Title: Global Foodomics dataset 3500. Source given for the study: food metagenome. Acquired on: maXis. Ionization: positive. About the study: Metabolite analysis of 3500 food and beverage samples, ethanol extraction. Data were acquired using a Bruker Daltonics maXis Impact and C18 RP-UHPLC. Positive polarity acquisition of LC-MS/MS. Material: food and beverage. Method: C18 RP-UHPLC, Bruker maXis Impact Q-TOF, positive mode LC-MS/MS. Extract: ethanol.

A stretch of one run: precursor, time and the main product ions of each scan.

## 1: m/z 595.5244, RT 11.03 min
83.0827 : 3
95.0850 : 6
97.1005 : 3
109.1003 : 4
111.1153 : 3
121.0992 : 6
123.1140 : 5
135.1151 : 3
149.1280 : 3
239.2344 : 10
247.2397 : 4
257.2457 : 6
265.2480 : 11
313.2704 : 98
314.2746 : 25
315.2785 : 3
339.2857 : 100
340.2894 : 24
341.2952 : 3
577.5133 : 31
578.5189 : 13
595.5227 : 4

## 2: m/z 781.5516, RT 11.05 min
124.9969 : 2
184.0711 : 100
185.0729 : 6
323.2909 : 3
339.2861 : 26
340.2881 : 5
419.2730 : 3
603.5302 : 7
604.5331 : 4
635.4631 : 2
650.3860 : 3
651.3592 : 4
679.5192 : 3
691.3898 : 3
721.5334 : 4
778.5331 : 2
779.4775 : 2
779.5359 : 5
781.5519 : 79

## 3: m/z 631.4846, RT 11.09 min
256.2612 : 1
265.2515 : 1
293.2055 : 19
294.2097 : 2
313.2706 : 2
314.2749 : 1
319.2179 : 1
321.2341 : 2
337.2689 : 2
339.2823 : 6
340.2799 : 1
341.2949 : 1
349.2301 : 3
585.5245 : 1
614.4839 : 2
615.4825 : 1
628.5089 : 2
629.3671 : 5
629.4945 : 2
629.5485 : 5
631.4850 : 100

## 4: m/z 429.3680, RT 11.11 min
121.0995 : 2
135.0744 : 3
137.0907 : 4
149.0956 : 9
163.1082 : 11
164.0800 : 14
165.0886 : 100
166.0916 : 13
175.1104 : 5
177.0874 : 16
177.1261 : 3
179.1023 : 3
187.1104 : 3
189.1237 : 3
191.1026 : 10
201.1251 : 3
205.1202 : 13
219.1358 : 6
247.1659 : 4
289.2110 : 3
401.3421 : 3
429.3707 : 12

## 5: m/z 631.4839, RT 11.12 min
293.2127 : 3
319.2166 : 7
320.2206 : 3
349.2215 : 3
375.2438 : 6
585.5236 : 3
628.0806 : 4
628.4218 : 3
628.7502 : 19
629.0865 : 12
629.3660 : 52
629.4219 : 11
629.5506 : 10
629.7526 : 5
631.4850 : 100

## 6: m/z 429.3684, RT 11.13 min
135.0791 : 3
136.0858 : 3
137.0942 : 4
149.0942 : 8
163.1091 : 8
164.0802 : 17
165.0883 : 100
166.0919 : 10
175.1082 : 2
177.0880 : 12
187.1090 : 2
191.1044 : 11
201.1253 : 3
205.1191 : 13
206.1238 : 2
219.1350 : 6
233.1505 : 3
429.3676 : 10

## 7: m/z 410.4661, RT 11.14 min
158.1512 : 3
186.1823 : 3
214.2500 : 1
242.2767 : 1
410.4675 : 100

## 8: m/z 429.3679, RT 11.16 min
95.0817 : 2
135.0770 : 4
136.0859 : 4
137.0942 : 5
149.0936 : 8
163.1089 : 10
164.0811 : 18
165.0884 : 100
166.0904 : 9
175.1069 : 5
177.0894 : 10
177.1256 : 2
178.0915 : 4
191.1042 : 11
192.1077 : 2
201.1229 : 2
205.1189 : 13
206.1223 : 3
219.1341 : 4
233.1482 : 4
261.1817 : 3
429.3675 : 8

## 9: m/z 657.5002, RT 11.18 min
319.2211 : 16
320.2238 : 3
339.2829 : 4
375.2464 : 9
376.2465 : 3
377.2653 : 2
555.4342 : 1
594.4867 : 1
654.4013 : 1
654.5132 : 7
655.5111 : 9
657.4991 : 100

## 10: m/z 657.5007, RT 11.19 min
135.1122 : 2
319.1794 : 1
319.2198 : 20
320.2197 : 5
321.2268 : 1
331.2552 : 2
339.2840 : 4
340.2896 : 1
375.2460 : 7
376.2467 : 1
498.4559 : 1
653.5076 : 1
654.5114 : 9
655.5153 : 8
657.4995 : 100

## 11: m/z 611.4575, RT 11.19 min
212.2340 : 17
313.2716 : 10
329.2423 : 7
357.2364 : 7
430.4342 : 26
431.4424 : 7
446.4786 : 6
448.4464 : 46
449.4488 : 27
472.4497 : 9
512.4788 : 8
530.4838 : 42
531.4926 : 20
572.4996 : 12
590.5082 : 52
591.5135 : 31
592.5073 : 13
608.4150 : 11
608.4725 : 11
609.4122 : 7
609.4788 : 12
611.4587 : 100

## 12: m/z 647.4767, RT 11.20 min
293.2059 : 12
294.2043 : 3
321.2351 : 10
327.2494 : 7
355.2772 : 4
356.2841 : 4
377.2072 : 4
419.2771 : 4
447.3146 : 3
531.3990 : 3
559.4299 : 7
560.4301 : 4
561.4403 : 3
645.4139 : 2
645.4694 : 6
647.4811 : 100

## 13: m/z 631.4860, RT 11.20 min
313.2724 : 5
319.2206 : 14
339.2889 : 5
375.2477 : 6
569.4634 : 5
628.4109 : 3
628.4943 : 4
628.7497 : 51
629.0870 : 55
629.4216 : 40
629.5098 : 28
629.7528 : 5
631.4839 : 100

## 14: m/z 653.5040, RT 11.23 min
109.1001 : 3
277.2410 : 3
319.2229 : 14
339.2846 : 9
375.2489 : 4
609.4152 : 9
610.4217 : 6
650.4988 : 16
651.4969 : 11
653.5016 : 100

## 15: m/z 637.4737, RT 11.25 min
335.2556 : 3
337.2715 : 6
339.2828 : 2
353.2929 : 2
357.2372 : 3
359.2561 : 2
617.5003 : 2
634.5056 : 10
635.5197 : 4
637.4727 : 100

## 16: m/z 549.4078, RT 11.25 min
95.0844 : 11
105.0688 : 11
119.0838 : 15
121.0999 : 12
133.0990 : 11
145.1004 : 17
157.0987 : 11
159.1136 : 8
175.1437 : 14
183.1115 : 8
185.1233 : 8
187.1455 : 9
195.1119 : 8
201.1611 : 8
203.1727 : 7
209.1302 : 15
211.1471 : 8
293.1708 : 10
299.2318 : 9
411.3370 : 20
460.3704 : 16
549.4037 : 100

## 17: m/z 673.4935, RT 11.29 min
95.0847 : 5
265.1755 : 6
277.2119 : 4
277.2501 : 10
319.2181 : 6
321.2305 : 3
321.2681 : 6
355.2805 : 4
357.2364 : 5
391.2384 : 4
445.2888 : 7
511.4462 : 12
569.4780 : 4
585.4429 : 11
596.4824 : 4
614.4891 : 10
615.4993 : 5
670.5115 : 6
671.5176 : 30
673.4966 : 100

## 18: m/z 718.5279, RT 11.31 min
148.9961 : 12
181.0438 : 13
265.1378 : 16
309.1264 : 12
357.2367 : 44
384.2821 : 49
385.2813 : 12
400.2743 : 15
462.2884 : 19
475.2940 : 19
549.4016 : 48
575.4955 : 17
577.5133 : 100
578.5158 : 37
579.5207 : 11
587.3826 : 33
597.4763 : 11
615.5278 : 24
700.5156 : 12
715.4865 : 20
715.5388 : 26
716.5532 : 18

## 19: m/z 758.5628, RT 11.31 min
184.0702 : 100
185.0722 : 6
395.2668 : 2
756.5214 : 4
758.5551 : 26

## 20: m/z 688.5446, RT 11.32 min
95.0482 : 6
113.0582 : 24
114.0616 : 3
133.0998 : 2
277.2487 : 100
278.2522 : 24
279.2557 : 3
295.2596 : 95
296.2628 : 20
297.2663 : 3
316.2585 : 5
334.2694 : 4
337.2683 : 2
561.3692 : 4
583.4634 : 10
584.4651 : 7
670.5298 : 7
671.5424 : 3
685.4919 : 18
686.4960 : 10
688.5372 : 6

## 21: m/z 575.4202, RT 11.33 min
83.0839 : 4
123.1143 : 4
127.1105 : 7
271.1879 : 25
272.1941 : 4
293.1710 : 8
409.3173 : 7
431.3098 : 5
465.3865 : 21
466.3906 : 9
487.3716 : 10
573.4708 : 5
575.4218 : 100

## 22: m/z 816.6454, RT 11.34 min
245.2240 : 6
250.2482 : 3
262.2491 : 20
263.2354 : 9
280.2604 : 31
281.2627 : 8
298.2686 : 15
299.2701 : 3
316.2814 : 6
356.3476 : 8
398.3584 : 3
428.3669 : 3
600.5637 : 5
618.5787 : 18
619.5801 : 6
636.5855 : 100
637.5881 : 47
638.5923 : 12
654.5966 : 58
655.5988 : 29
656.6014 : 6

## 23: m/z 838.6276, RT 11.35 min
613.4753 : 2
614.4728 : 1
835.5710 : 1
838.6291 : 100

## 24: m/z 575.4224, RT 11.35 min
127.1101 : 8
135.1114 : 5
265.2553 : 5
271.1858 : 21
293.1713 : 5
409.3195 : 6
431.2999 : 5
465.3885 : 17
466.3983 : 5
487.3678 : 10
573.3956 : 5
573.4668 : 6
575.4213 : 100

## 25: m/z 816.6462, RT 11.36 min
245.2216 : 5
262.2495 : 23
263.2395 : 8
264.2420 : 3
280.2601 : 34
281.2610 : 6
298.2701 : 18
299.2739 : 4
316.2823 : 8
356.3469 : 8
398.3563 : 4
428.3707 : 3
600.5635 : 5
618.5731 : 16
619.5809 : 8
636.4937 : 2
636.5859 : 100
637.5887 : 47
638.5942 : 10
654.5969 : 62
655.6006 : 24
656.5992 : 6

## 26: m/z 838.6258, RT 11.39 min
613.4724 : 12
614.4749 : 8
615.4951 : 2
838.6270 : 100

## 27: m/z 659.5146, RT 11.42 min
319.2187 : 3
320.2235 : 2
321.2374 : 20
322.2382 : 3
323.2545 : 1
339.2834 : 3
377.2699 : 1
378.2607 : 2
588.4618 : 4
589.4663 : 3
656.5341 : 3
657.5287 : 8
659.5153 : 100

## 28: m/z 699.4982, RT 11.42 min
121.0973 : 6
147.1176 : 6
317.2104 : 6
319.2158 : 6
321.2396 : 8
362.2972 : 6
381.2971 : 22
382.3024 : 6
419.2794 : 10
535.4286 : 13
575.4938 : 17
576.5121 : 6
639.4727 : 13
641.4998 : 11
696.5012 : 13
697.5284 : 38
699.5079 : 100

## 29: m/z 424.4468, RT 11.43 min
88.0754 : 1
102.0888 : 1
172.1660 : 2
200.1980 : 10
201.2036 : 2
228.2290 : 2
229.2324 : 1
256.2605 : 3
284.2943 : 1
424.4466 : 100

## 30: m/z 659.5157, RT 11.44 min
319.2194 : 3
321.2373 : 13
322.2381 : 5
339.2827 : 3
588.4716 : 2
599.4951 : 3
656.5226 : 6
657.5237 : 12
659.5149 : 100
